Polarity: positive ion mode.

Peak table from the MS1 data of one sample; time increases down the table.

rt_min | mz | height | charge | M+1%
11.58 | 141.961 | 3.3e1 | - | -
11.58 | 111.521 | 3.1e1 | - | -
11.58 | 130.969 | 2.2e1 | - | -
11.58 | 546.765 | 1.8e1 | - | -
11.58 | 542.723 | 1.1e1 | - | -
11.58 | 569.197 | 3.6e1 | - | -
11.58 | 498.299 | 2.1e1 | - | -
11.59 | 580.242 | 3.3e1 | - | -
11.59 | 635.160 | 2.9e1 | - | -
11.59 | 543.751 | 1.7e1 | - | -
11.60 | 596.265 | 1.2e1 | - | -
11.60 | 101.077 | 1.2e1 | - | -
11.61 | 581.240 | 2.2e1 | - | -
11.62 | 497.270 | 5.2e1 | - | -
11.62 | 617.208 | 1.9e1 | - | -
11.63 | 128.956 | 2.0e1 | - | -
11.63 | 516.284 | 1.4e1 | - | -
11.65 | 580.250 | 4.6e1 | - | -
11.65 | 619.229 | 4.3e1 | - | -
11.65 | 571.191 | 2.5e1 | - | -
11.65 | 130.008 | 1.3e1 | - | -
11.66 | 130.971 | 2.0e1 | - | -
11.67 | 241.875 | 1.5e1 | - | -
11.69 | 182.964 | 1.6e1 | - | -
11.70 | 650.171 | 2.1e1 | - | -
11.71 | 478.265 | 2.2e1 | - | -
11.71 | 620.241 | 1.4e1 | - | -
11.72 | 653.175 | 1.7e1 | - | -
11.74 | 338.265 | 4.6e1 | - | -
11.75 | 653.165 | 1.8e1 | - | -
11.76 | 184.981 | 3.2e1 | - | -
11.76 | 520.315 | 2.5e1 | - | -
11.76 | 130.012 | 1.4e1 | - | -
11.76 | 333.133 | 1.1e1 | - | -
11.77 | 158.960 | 5.7e1 | - | -
11.77 | 112.521 | 1.7e1 | - | -
11.78 | 143.962 | 3.3e1 | - | -
11.79 | 523.247 | 4.4e1 | - | -
11.79 | 140.998 | 2.1e1 | - | -
11.80 | 454.262 | 4.2e1 | - | -
